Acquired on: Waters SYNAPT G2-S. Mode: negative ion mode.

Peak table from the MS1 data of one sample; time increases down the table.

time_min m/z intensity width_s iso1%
3.82 265.106 2.2e3 52 -
3.82 253.106 2.0e3 20 -
3.82 405.175 1.6e3 36 -
3.82 171.103 1.6e3 28 -
3.88 355.102 2.4e3 33 -
3.93 459.150 7.1e4 15 19
3.93 481.131 2.6e4 15 24
3.93 385.168 1.6e4 20 23
3.93 283.119 1.3e4 15 -
3.93 473.129 5.8e3 20 -
3.93 239.129 4.9e3 23 -
3.93 193.035 4.9e3 20 -
3.93 222.974 4.5e3 12 -
3.93 305.100 3.9e3 15 -
3.93 377.145 2.5e3 20 29
3.93 229.144 2.4e3 15 -
3.93 495.110 2.0e3 20 -
4.01 457.133 1.8e4 13 -
4.01 359.133 1.1e4 16 22
4.01 245.139 9.7e3 16 -
4.01 479.115 8.2e3 20 22
4.01 183.103 7.8e3 25 13
4.01 449.201 7.0e3 45 -
4.01 199.007 6.6e3 20 -
4.01 289.165 5.4e3 16 -
4.01 427.120 5.1e3 13 -
4.01 363.165 4.5e3 16 -
4.01 267.121 3.9e3 16 -
4.01 195.066 3.9e3 28 -
4.01 281.102 3.2e3 28 -
4.01 311.147 2.4e3 16 -
4.01 303.085 2.1e3 20 -
4.01 471.184 2.0e3 60 -
4.01 429.136 1.5e3 25 -
4.07 204.066 9.6e4 16 -
4.07 355.138 5.7e3 16 -
4.07 399.126 1.6e3 61 -
4.07 541.262 1.5e3 16 -
4.15 217.017 1.1e4 13 -
4.21 287.149 5.4e3 16 -
4.21 383.170 2.6e3 33 -
4.21 179.071 2.3e3 28 -
4.21 309.132 2.0e3 23 -
4.21 251.128 1.6e3 16 -
4.29 447.186 9.6e3 15 18
4.29 247.155 5.9e3 20 -
4.29 469.168 3.0e3 15 -
4.29 241.108 2.8e3 33 15
4.29 445.207 2.6e3 15 -
4.29 263.090 1.7e3 20 -
4.35 345.155 1.3e5 16 14
4.35 187.098 1.1e5 12 9
4.35 209.080 5.2e4 12 -
4.35 125.098 2.1e4 16 -
4.35 396.112 1.1e4 20 19
4.35 413.142 1.1e4 16 -
4.35 277.067 6.2e3 16 13
4.40 485.166 2.8e4 12 -
4.40 507.147 9.2e3 16 -
4.40 427.196 4.1e3 20 29
4.40 433.206 3.8e3 15 -
4.40 259.028 3.0e3 12 -
4.40 443.154 1.7e3 15 -
4.48 497.238 5.2e3 25 -
4.48 373.150 4.1e3 16 -
4.48 431.190 2.0e3 61 -
4.54 243.124 5.3e3 16 -
4.54 455.191 4.5e3 16 -
4.54 153.092 2.9e3 23 -
4.54 183.103 2.7e3 21 -
4.54 265.106 2.6e3 21 -
4.54 219.064 2.2e3 16 -
4.62 269.150 1.4e6 13 12
4.62 337.137 3.1e4 17 15
4.62 251.140 2.8e4 13 -
4.62 145.062 2.3e4 13 -
4.62 207.150 1.6e4 13 -
4.62 127.052 1.2e4 13 -
4.62 361.149 1.2e4 17 17
4.62 375.165 4.0e3 17 -
4.62 389.144 3.0e3 20 14
4.62 405.125 2.6e3 17 -
4.62 327.109 1.5e3 17 -
4.68 345.155 1.3e6 13 14
4.68 405.175 1.9e5 12 17
4.68 413.142 3.8e4 13 19
4.68 485.165 2.3e4 20 -
4.68 427.158 1.5e4 20 22
4.68 368.080 6.4e3 25 -
4.68 361.186 6.1e3 33 -
4.68 481.129 3.8e3 20 -
4.68 444.071 3.6e3 21 -
4.68 729.271 3.2e3 33 -
4.68 465.106 2.8e3 33 -
4.68 285.134 2.2e3 17 -
4.76 245.139 2.4e4 17 -
4.76 425.143 1.6e4 15 -
4.76 267.121 8.3e3 20 -
4.76 385.148 3.3e3 52 23
4.76 227.129 3.2e3 20 -
4.76 445.206 2.8e3 23 -
4.76 249.111 2.6e3 17 -
4.76 334.132 1.5e3 23 -
4.76 277.165 1.5e3 25 -
4.82 201.022 1.4e4 20 -
4.82 383.152 6.2e3 25 -
4.82 185.118 2.5e3 20 -
4.82 231.123 1.9e3 36 -
4.82 271.116 1.8e3 20 -
4.82 283.117 1.6e3 33 -
4.82 495.143 1.5e3 16 -
4.87 269.139 8.6e3 15 -
4.87 273.170 3.7e3 15 -
4.87 363.165 3.4e3 28 -
4.87 217.017 1.8e3 20 -
4.95 345.155 5.0e5 16 14
4.95 413.141 4.4e4 16 19
4.95 199.098 6.1e3 20 -
4.95 481.129 6.1e3 16 -
4.95 429.194 5.9e3 13 -
4.95 372.111 2.0e3 12 -
4.95 403.113 1.8e3 45 -
4.95 617.103 1.7e3 28 -
5.01 389.090 5.9e4 13 -
5.01 393.238 4.6e3 16 -
5.01 221.079 2.3e3 36 -
5.09 329.069 8.0e3 12 -
5.09 543.279 7.4e3 13 -
5.09 383.169 4.8e3 23 -
5.09 179.071 3.3e3 20 -
5.09 361.149 1.9e3 31 -
5.09 611.268 1.7e3 13 -
5.09 137.097 1.5e3 45 -
5.15 387.165 2.4e4 16 18
5.15 398.126 1.8e4 25 19
5.15 455.152 6.2e3 13 -
5.15 258.113 5.3e3 21 -
5.15 513.232 3.6e3 20 26
5.15 211.133 3.0e3 20 -
5.15 185.118 2.9e3 16 -
5.23 425.179 1.8e4 20 -
5.23 433.205 6.1e3 15 19
5.23 183.103 1.6e3 23 -
5.28 243.123 3.4e4 16 13
5.28 265.105 1.7e4 16 12
5.28 199.133 1.3e4 16 -
5.28 431.190 4.7e3 16 -
5.28 229.017 4.5e3 12 -
5.28 333.091 2.9e3 12 -
5.28 291.977 2.5e3 12 -
5.34 273.169 1.8e4 28 13
5.34 393.237 4.8e3 16 -
5.34 341.157 4.5e3 28 19
5.34 479.227 2.6e3 25 -
5.42 479.116 1.4e4 28 -
5.42 174.956 3.8e3 81 -
5.42 396.110 2.8e3 33 -
5.42 447.221 1.8e3 16 -
5.42 409.145 1.8e3 25 -
5.42 443.188 1.5e3 20 27
5.48 342.100 1.5e4 20 -
5.48 239.903 1.7e3 113 -
5.56 405.174 6.0e3 16 -
5.56 112.986 3.1e3 71 -
5.56 141.092 2.9e3 16 -
5.56 145.931 2.1e3 101 -
5.56 248.960 1.8e3 41 -
5.56 209.079 1.6e3 25 -
5.61 199.097 1.9e4 16 13
5.61 221.079 1.2e4 16 15
5.61 203.128 8.6e3 12 -
5.61 539.247 3.1e3 25 -
5.61 185.118 2.7e3 20 -
5.61 289.066 2.0e3 32 -
5.61 274.110 1.8e3 33 -
5.61 367.011 1.7e3 12 -
5.61 181.086 1.5e3 36 -
5.69 439.158 2.3e5 12 -
5.69 543.278 1.0e5 12 -
5.69 461.140 6.0e4 12 -
5.69 445.188 9.2e3 12 -
5.69 383.133 2.2e3 32 -
5.69 375.164 2.0e3 20 19
5.69 267.123 1.9e3 20 -
5.75 473.143 2.8e4 12 -
5.75 449.201 1.0e4 12 22
5.75 377.180 4.2e3 20 27
5.75 471.183 2.7e3 20 -
5.75 435.221 1.7e3 33 -
5.75 325.127 1.6e3 12 -
5.81 155.107 3.7e3 36 -
5.81 401.143 2.6e3 23 33
5.81 243.123 1.8e3 28 -
5.89 347.170 2.8e4 17 -
5.89 385.148 5.4e3 40 -
5.89 415.157 2.9e3 13 -
5.95 283.118 2.3e4 17 -
5.95 198.113 8.5e3 12 -
5.95 383.169 3.5e3 28 -
5.95 391.160 1.6e3 40 -
